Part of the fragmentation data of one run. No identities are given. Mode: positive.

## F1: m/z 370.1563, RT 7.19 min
m_z=117.0683 y=13
m_z=122.0978 y=13
m_z=131.0782 y=12
m_z=151.0424 y=15
m_z=171.1012 y=14
m_z=202.1035 y=13
m_z=235.1360 y=14
m_z=263.1953 y=12
m_z=267.1135 y=13
m_z=301.2845 y=12
m_z=309.1692 y=14
m_z=333.7195 y=15
m_z=335.1354 y=13
m_z=336.1527 y=13
m_z=349.1684 y=12
m_z=355.1291 y=15
m_z=367.3622 y=16
m_z=368.1299 y=100

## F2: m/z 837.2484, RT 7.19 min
m_z=356.1517 y=31
m_z=357.1548 y=6
m_z=358.1482 y=26
m_z=359.1501 y=4
m_z=360.1477 y=4
m_z=392.1267 y=22
m_z=393.1316 y=6
m_z=394.1255 y=32
m_z=395.1279 y=5
m_z=396.1203 y=10
m_z=428.1046 y=59
m_z=429.1075 y=12
m_z=430.1018 y=100
m_z=431.1033 y=15
m_z=432.0980 y=41
m_z=433.1000 y=7
m_z=434.0950 y=10
m_z=435.1006 y=3

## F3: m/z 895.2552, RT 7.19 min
m_z=392.1254 y=8
m_z=394.1244 y=7
m_z=414.1565 y=19
m_z=416.1519 y=12
m_z=428.1036 y=18
m_z=430.1001 y=20
m_z=432.0964 y=14
m_z=450.1311 y=27
m_z=451.1326 y=9
m_z=452.1307 y=29
m_z=454.1262 y=8
m_z=486.1079 y=55
m_z=487.1100 y=16
m_z=488.1060 y=100
m_z=489.1090 y=28
m_z=490.1030 y=43
m_z=491.1042 y=7
m_z=492.1004 y=8

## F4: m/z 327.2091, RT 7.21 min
m_z=103.0747 y=28
m_z=149.0556 y=41
m_z=171.1300 y=37
m_z=207.1343 y=30
m_z=219.0420 y=37
m_z=233.0078 y=32
m_z=240.1495 y=41
m_z=244.0701 y=35
m_z=249.1401 y=29
m_z=259.9446 y=29
m_z=261.1911 y=32
m_z=264.2008 y=30
m_z=285.2803 y=35
m_z=286.3081 y=29
m_z=309.1218 y=29
m_z=324.2800 y=30
m_z=325.2702 y=100
m_z=325.3180 y=37

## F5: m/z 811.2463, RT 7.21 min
m_z=198.0607 y=7
m_z=355.2794 y=9
m_z=364.0741 y=5
m_z=368.1115 y=6
m_z=370.1456 y=21
m_z=372.1416 y=17
m_z=374.1384 y=5
m_z=402.0910 y=25
m_z=403.0948 y=6
m_z=404.0855 y=39
m_z=405.0903 y=8
m_z=406.1213 y=83
m_z=407.1243 y=16
m_z=408.1193 y=100
m_z=409.1246 y=24
m_z=410.1156 y=39
m_z=411.1234 y=9
m_z=412.1107 y=7

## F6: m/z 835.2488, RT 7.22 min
m_z=356.1495 y=29
m_z=357.1536 y=8
m_z=358.1473 y=20
m_z=360.1435 y=6
m_z=390.0938 y=8
m_z=392.1274 y=24
m_z=393.1298 y=9
m_z=394.1252 y=23
m_z=396.1218 y=8
m_z=424.0707 y=10
m_z=426.0714 y=20
m_z=427.0746 y=7
m_z=428.1035 y=77
m_z=429.1080 y=9
m_z=430.1027 y=100
m_z=431.1039 y=20
m_z=432.0977 y=49
m_z=433.1017 y=7

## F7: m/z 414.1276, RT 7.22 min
m_z=129.0491 y=4
m_z=137.1304 y=4
m_z=154.1576 y=11
m_z=158.9738 y=4
m_z=181.1132 y=4
m_z=183.0118 y=4
m_z=200.0541 y=5
m_z=247.1393 y=4
m_z=360.1391 y=4
m_z=373.1493 y=8
m_z=374.1411 y=21
m_z=374.2034 y=4
m_z=375.1368 y=11
m_z=376.1367 y=8
m_z=384.1487 y=7
m_z=410.1285 y=4
m_z=411.1173 y=42
m_z=412.1141 y=100

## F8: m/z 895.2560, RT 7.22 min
m_z=414.1602 y=21
m_z=416.1528 y=16
m_z=418.1543 y=14
m_z=430.0935 y=18
m_z=450.1311 y=14
m_z=452.1214 y=16
m_z=454.1257 y=15
m_z=455.1257 y=16
m_z=478.1611 y=16
m_z=486.1055 y=40
m_z=487.1217 y=17
m_z=488.1078 y=100
m_z=489.1120 y=53
m_z=490.1040 y=65
m_z=491.1144 y=17
m_z=661.2750 y=25
m_z=891.4235 y=14
m_z=892.4087 y=16

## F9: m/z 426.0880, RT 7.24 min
m_z=161.0915 y=4
m_z=331.1297 y=4
m_z=356.1481 y=12
m_z=368.1038 y=4
m_z=384.0705 y=4
m_z=388.0967 y=98
m_z=389.1005 y=29
m_z=390.0959 y=100
m_z=391.0977 y=26
m_z=392.0941 y=15
m_z=392.1266 y=31
m_z=393.0967 y=6
m_z=394.0778 y=6
m_z=394.1229 y=6
m_z=396.1303 y=5
m_z=398.1174 y=4
m_z=408.1133 y=6
m_z=424.0744 y=33

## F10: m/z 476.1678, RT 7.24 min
m_z=147.1038 y=10
m_z=185.1183 y=9
m_z=238.0750 y=8
m_z=366.1157 y=13
m_z=388.2318 y=8
m_z=402.0890 y=16
m_z=402.1298 y=9
m_z=409.6767 y=10
m_z=418.1597 y=9
m_z=440.1719 y=100
m_z=441.1806 y=21
m_z=442.1683 y=86
m_z=443.1772 y=15
m_z=444.1660 y=12
m_z=446.1029 y=14
m_z=448.1320 y=8
m_z=460.7668 y=9
m_z=474.0573 y=9

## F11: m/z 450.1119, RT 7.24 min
m_z=153.1273 y=31
m_z=157.1075 y=28
m_z=179.0356 y=16
m_z=194.1540 y=17
m_z=204.0413 y=19
m_z=222.0465 y=92
m_z=223.0504 y=20
m_z=224.0405 y=89
m_z=363.1112 y=34
m_z=410.2167 y=16
m_z=412.1442 y=18
m_z=414.0849 y=21
m_z=416.0767 y=19
m_z=416.1678 y=29
m_z=418.0690 y=38
m_z=420.0662 y=22
m_z=422.1390 y=39
m_z=448.0970 y=100

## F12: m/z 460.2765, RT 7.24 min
m_z=107.0838 y=51
m_z=153.1300 y=100
m_z=176.1552 y=60
m_z=193.1237 y=59
m_z=196.0525 y=53
m_z=237.1002 y=58
m_z=238.0639 y=84
m_z=265.7434 y=52
m_z=291.2246 y=54
m_z=329.1191 y=61
m_z=334.7103 y=52
m_z=367.0251 y=53
m_z=371.0110 y=65
m_z=402.0909 y=53
m_z=404.1032 y=67
m_z=426.1431 y=69
m_z=428.0590 y=88
m_z=430.0688 y=63

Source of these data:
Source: Cyanobacteria
Acquired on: maXis
Preparation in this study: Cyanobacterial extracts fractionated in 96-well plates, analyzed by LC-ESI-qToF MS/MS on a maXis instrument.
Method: LC-ESI-qToF MS/MS, maXis
Title: Cyanobacteria
Repository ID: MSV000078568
